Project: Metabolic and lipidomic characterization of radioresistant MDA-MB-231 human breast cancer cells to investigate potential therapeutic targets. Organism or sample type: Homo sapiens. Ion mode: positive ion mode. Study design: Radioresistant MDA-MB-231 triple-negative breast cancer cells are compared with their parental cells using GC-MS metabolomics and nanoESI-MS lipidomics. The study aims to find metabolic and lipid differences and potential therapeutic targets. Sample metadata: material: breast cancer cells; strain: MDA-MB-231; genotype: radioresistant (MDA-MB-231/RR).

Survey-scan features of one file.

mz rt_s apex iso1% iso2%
1034.8 78 2.5e4 - -
615.9 78 2.5e4 - -
596.0 78 2.2e4 - -
631.3 78 2.1e4 - -
795.1 78 2.0e4 - -
590.8 78 2.5e4 - -
774.5 78 2.5e4 - -
829.5 78 2.3e4 - -
1009.7 79 3.5e4 - -
624.9 79 3.1e4 - -
831.8 79 3.0e4 - -
612.8 79 2.8e4 56 -
822.7 79 2.4e4 - -
821.5 79 2.1e4 - -
984.7 79 2.0e4 - -
1056.5 79 2.0e4 - -
1084.3 79 1.9e4 - -
805.9 79 3.4e4 40 -
782.7 79 3.3e4 - -
808.5 79 3.1e4 - -
734.7 79 2.7e4 - -
780.4 79 2.5e4 55 -
744.4 79 2.5e4 - -
797.4 79 2.1e4 - -
769.5 79 2.0e4 - -
1036.8 79 2.0e4 95 -
733.5 79 3.3e4 - -
895.7 79 3.3e4 - -
808.7 79 2.9e4 - -
825.2 79 2.8e4 79 -
703.3 79 2.7e4 - -
624.5 79 2.6e4 - -
684.1 79 2.3e4 - -
823.2 79 2.0e4 - -
1040.6 79 1.9e4 - -
784.8 79 3.2e4 - -
626.8 79 3.0e4 - -
639.1 79 2.2e4 - -
616.8 79 2.2e4 - -
836.5 79 2.2e4 - -
611.4 79 3.5e4 - -
817.9 79 3.3e4 - -
808.5 79 2.9e4 - -
532.4 79 2.0e4 - -
783.9 79 2.0e4 - -
817.0 79 3.5e4 - -
623.1 79 3.0e4 - -
585.8 79 2.2e4 - -
816.9 79 3.5e4 - -
586.1 79 2.9e4 - -
821.1 79 2.9e4 83 -
828.1 79 2.1e4 - -
734.0 79 2.1e4 - -
522.5 79 2.0e4 - -
832.4 79 2.8e4 - -
615.0 79 2.6e4 - -
834.8 79 2.6e4 - -
790.2 79 2.4e4 - -
579.8 79 2.0e4 - -
897.7 79 1.9e4 - -
757.8 79 1.9e4 - -
584.7 80 3.4e4 - -
805.5 80 3.4e4 - -
762.5 80 3.3e4 - -
734.5 80 3.2e4 - -
1036.0 80 3.0e4 - -
834.0 80 3.0e4 - -
1042.0 80 2.2e4 - -
841.1 80 1.9e4 - -
1020.6 80 1.9e4 - -
734.6 80 3.5e4 - -
798.7 80 3.2e4 - -
768.7 80 2.3e4 - -
508.5 80 2.5e4 - -
633.1 80 2.1e4 - -
642.8 80 2.1e4 - -
1070.7 80 2.0e4 - -
1104.3 80 2.0e4 - -
799.8 80 3.1e4 - -
784.7 80 2.7e4 - -
1043.3 80 2.1e4 75 -
686.9 80 2.1e4 - -
702.8 80 2.0e4 - -
795.9 80 1.9e4 - -
848.6 80 1.9e4 - -
831.8 80 2.9e4 - -
578.1 80 2.7e4 - -
508.6 80 2.3e4 - -
576.9 80 2.2e4 - -
828.5 80 2.2e4 75 -
807.7 80 2.1e4 - -
718.4 80 2.8e4 - -
576.5 80 2.6e4 - -
1035.3 80 2.6e4 - -
985.0 80 2.4e4 - -
833.8 80 2.4e4 - -
1034.2 80 2.2e4 - -
732.0 80 2.1e4 - -
625.5 80 2.1e4 - -
1069.6 80 1.9e4 - -
775.1 80 2.7e4 - -
824.7 80 2.7e4 - -
632.8 80 2.5e4 - -
630.6 80 2.2e4 - -
785.5 80 2.9e4 - -
896.6 80 2.5e4 - -
985.4 80 2.4e4 - -
591.7 80 2.2e4 - -
577.4 80 2.1e4 - -
748.5 80 2.0e4 - -
746.5 81 3.4e4 62 -
595.3 81 2.8e4 - -
795.3 81 2.5e4 - -
809.7 81 2.3e4 - -
627.5 81 2.2e4 - -
586.5 81 2.1e4 - -
704.7 81 2.1e4 - -
1070.1 81 1.9e4 - -
608.4 81 3.3e4 - -
782.2 81 2.4e4 - -
598.8 81 2.4e4 - -
687.4 81 2.1e4 - -
641.3 81 2.1e4 - -
811.6 81 2.1e4 - -
590.2 81 2.0e4 - -
616.0 81 1.9e4 - -
820.4 81 3.3e4 - -
563.0 81 3.1e4 - -
532.2 81 3.1e4 50 -
641.1 81 2.7e4 - -
815.4 81 2.7e4 - -
611.9 81 2.3e4 - -
776.2 81 2.3e4 - -
623.7 81 2.3e4 - -
813.0 81 2.1e4 - -
759.0 81 2.9e4 - -
707.6 81 2.1e4 - -
783.7 81 2.0e4 - -
719.5 81 2.1e4 - -
628.5 81 2.0e4 - -
777.1 81 2.2e4 75 -
719.7 81 2.1e4 - -
1034.5 81 2.0e4 - -
838.4 81 1.9e4 - -
578.8 81 3.0e4 - -
816.4 81 2.7e4 - -
704.5 81 2.7e4 - -
631.0 81 2.5e4 - -
1042.8 81 2.2e4 - -
1041.0 81 2.2e4 80 -
1060.5 81 2.0e4 - -
733.5 81 3.2e4 - -
822.8 81 3.2e4 - -
685.0 81 2.6e4 - -
835.5 81 2.2e4 - -
840.5 81 2.2e4 - -
579.4 81 2.2e4 - -
795.8 81 2.1e4 - -
732.0 81 2.1e4 - -
1036.6 82 2.9e4 - -
626.4 82 2.3e4 - -
1070.9 82 2.1e4 - -
825.6 82 2.1e4 - -
611.0 82 3.6e4 - -
806.1 82 2.4e4 - -
628.5 82 2.0e4 - -
686.2 82 1.9e4 - -
629.1 82 1.9e4 - -
784.5 82 2.9e4 - -
684.0 82 2.5e4 - -
840.9 82 1.9e4 - -
584.6 82 3.1e4 - -
986.4 82 2.8e4 - -
577.6 82 2.6e4 - -
808.7 82 2.5e4 - -
747.4 82 2.1e4 - -
744.5 82 2.1e4 - -
688.3 82 2.0e4 - -
747.7 82 2.0e4 - -
763.0 82 1.9e4 - -
826.4 82 1.9e4 - -
1027.7 82 1.9e4 - -
839.0 82 1.9e4 78 -
612.9 82 2.3e4 - -
828.9 82 2.2e4 - -
597.1 82 2.0e4 - -
623.3 82 2.0e4 - -
600.6 82 2.0e4 - -
629.4 82 1.9e4 - -
808.4 82 2.7e4 - -
721.3 82 2.1e4 - -
782.5 82 3.5e4 - -
592.8 82 3.3e4 - -
703.4 82 3.0e4 - -
824.6 82 2.8e4 - -
591.1 82 2.6e4 - -
830.3 82 2.3e4 - -
615.3 82 2.2e4 - -
642.1 82 2.1e4 - -
750.2 82 2.0e4 - -
